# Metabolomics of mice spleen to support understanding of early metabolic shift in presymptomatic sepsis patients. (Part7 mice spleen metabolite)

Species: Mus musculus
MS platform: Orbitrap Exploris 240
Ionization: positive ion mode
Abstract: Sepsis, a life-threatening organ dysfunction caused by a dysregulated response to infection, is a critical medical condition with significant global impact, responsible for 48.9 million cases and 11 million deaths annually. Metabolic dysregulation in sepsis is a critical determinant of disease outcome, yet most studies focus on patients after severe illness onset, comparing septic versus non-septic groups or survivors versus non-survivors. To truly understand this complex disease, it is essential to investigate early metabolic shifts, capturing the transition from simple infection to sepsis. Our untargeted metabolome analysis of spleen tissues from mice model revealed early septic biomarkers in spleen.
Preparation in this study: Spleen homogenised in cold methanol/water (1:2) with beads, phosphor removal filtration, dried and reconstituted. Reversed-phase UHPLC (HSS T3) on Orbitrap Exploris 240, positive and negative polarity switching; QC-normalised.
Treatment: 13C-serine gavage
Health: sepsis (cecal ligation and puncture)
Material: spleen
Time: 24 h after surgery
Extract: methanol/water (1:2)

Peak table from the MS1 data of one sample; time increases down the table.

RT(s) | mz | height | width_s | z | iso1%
355 | 660.208 | 1.4e6 | 3 | 3 | 98
355 | 333.192 | 1.2e6 | 3 | 1 | 24
355 | 792.649 | 1.0e6 | 3 | - | -
355 | 791.848 | 9.2e5 | 3 | 1 | 57
355 | 660.710 | 9.2e5 | 3 | - | -
355 | 318.202 | 8.3e5 | 3 | - | -
355 | 730.386 | 7.6e5 | 3 | 3 | 87
355 | 528.788 | 6.6e5 | 3 | 2 | 56
355 | 660.042 | 6.5e5 | 3 | 1 | 30
355 | 734.742 | 5.0e5 | 3 | 3 | 139
355 | 393.212 | 4.8e5 | 3 | - | -
355 | 550.117 | 3.7e5 | 2 | - | -
355 | 253.128 | 6.4e5 | 3 | - | -
355 | 436.237 | 5.9e5 | 4 | 2 | 56
355 | 666.057 | 4.5e5 | 3 | - | -
355 | 326.169 | 4.0e5 | 5 | - | -
355 | 416.287 | 3.8e5 | 5 | - | -
355 | 795.052 | 3.4e5 | 3 | - | -
355 | 795.253 | 3.1e5 | 3 | - | -
356 | 466.274 | 1.4e6 | 3 | 2 | 54
356 | 345.145 | 1.2e6 | 3 | - | -
356 | 304.187 | 1.1e6 | 5 | 1 | 13
356 | 276.180 | 8.4e5 | 3 | - | -
356 | 376.724 | 3.5e5 | 3 | 2 | 42
356 | 159.102 | 3.2e5 | 3 | - | -
356 | 794.852 | 3.2e5 | 3 | - | -
356 | 464.611 | 3.1e5 | 7 | - | -
357 | 304.150 | 2.5e6 | 3 | 1 | 13
357 | 313.122 | 1.8e6 | 4 | 1 | 16
357 | 261.090 | 1.8e6 | 3 | - | -
357 | 476.248 | 9.5e5 | 3 | - | -
357 | 213.160 | 5.9e5 | 8 | - | -
357 | 376.187 | 3.2e5 | 3 | - | -
357 | 185.165 | 3.2e5 | 3 | - | -
357 | 614.806 | 3.0e5 | 3 | - | -
357 | 253.152 | 2.3e6 | 3 | - | -
357 | 518.355 | 1.8e6 | 3 | - | -
357 | 442.748 | 1.4e6 | 4 | 2 | 53
357 | 365.182 | 1.4e6 | 5 | 2 | 42
357 | 310.174 | 1.4e6 | 3 | - | -
357 | 483.316 | 9.2e5 | 3 | - | -
357 | 328.187 | 5.5e5 | 3 | - | -
357 | 729.357 | 3.9e5 | 4 | - | -
357 | 623.369 | 3.5e5 | 5 | - | -
357 | 588.691 | 3.1e5 | 3 | - | -
358 | 462.288 | 2.7e6 | 3 | 2 | 60
358 | 361.198 | 2.0e6 | 3 | 1 | 13
358 | 199.144 | 1.6e6 | 3 | - | -
358 | 580.692 | 6.8e5 | 3 | - | -
358 | 357.213 | 6.5e5 | 3 | - | -
358 | 540.179 | 4.5e5 | 3 | - | -
359 | 283.126 | 1.6e6 | 3 | - | -
359 | 463.781 | 1.2e6 | 2 | 2 | 32
359 | 463.531 | 1.2e6 | 3 | 2 | 54
359 | 325.139 | 1.1e6 | 3 | - | -
359 | 334.161 | 1.1e6 | 3 | - | -
359 | 330.202 | 7.4e5 | 5 | - | -
359 | 433.302 | 5.8e5 | 5 | - | -
359 | 926.054 | 5.8e5 | 3 | 2 | 86
359 | 197.129 | 5.4e5 | 3 | - | -
359 | 465.780 | 5.0e5 | 4 | - | -
359 | 369.213 | 4.6e5 | 3 | - | -
359 | 692.371 | 3.5e5 | 3 | 3 | 158
359 | 696.356 | 3.4e5 | 3 | 3 | 85
359 | 246.145 | 3.3e5 | 4 | - | -
359 | 678.382 | 1.6e6 | 3 | 3 | 141
359 | 74.599 | 1.6e6 | 3 | - | -
359 | 689.027 | 1.5e6 | 3 | 3 | 103
359 | 74.562 | 1.5e6 | 3 | - | -
359 | 332.218 | 1.3e6 | 3 | 1 | 17
359 | 483.256 | 1.0e6 | 3 | - | -
359 | 333.143 | 9.1e5 | 3 | - | -
359 | 670.320 | 6.3e5 | 3 | 2 | 80
359 | 71.485 | 6.1e5 | 3 | - | -
359 | 688.694 | 5.3e5 | 3 | - | -
359 | 654.853 | 5.1e5 | 3 | - | -
359 | 665.280 | 4.4e5 | 3 | - | -
359 | 441.198 | 4.3e5 | 3 | - | -
359 | 658.703 | 3.9e5 | 3 | 3 | 77
359 | 355.905 | 3.7e5 | 3 | - | -
359 | 74.674 | 3.7e5 | 3 | - | -
359 | 458.334 | 3.5e5 | 7 | - | -
360 | 225.121 | 2.4e6 | 3 | - | -
360 | 362.164 | 2.0e6 | 3 | 2 | 34
360 | 507.269 | 1.6e6 | 3 | 2 | 57
360 | 255.132 | 1.2e6 | 3 | - | -
360 | 215.139 | 9.6e5 | 3 | - | -
360 | 256.175 | 9.1e5 | 3 | - | -
360 | 405.680 | 6.8e5 | 3 | 2 | 33
360 | 120.065 | 5.6e5 | 3 | - | -
360 | 133.086 | 5.4e5 | 3 | - | -
360 | 415.219 | 5.3e5 | 3 | - | -
360 | 723.321 | 5.2e5 | 3 | - | -
360 | 716.056 | 5.0e5 | 3 | - | -
360 | 89.060 | 4.0e5 | 4 | - | -
360 | 613.702 | 3.1e5 | 3 | - | -
360 | 534.350 | 3.1e5 | 5 | - | -
361 | 274.212 | 1.3e6 | 3 | - | -
361 | 646.716 | 9.5e5 | 3 | 3 | 137
361 | 595.016 | 9.3e5 | 3 | 3 | 104
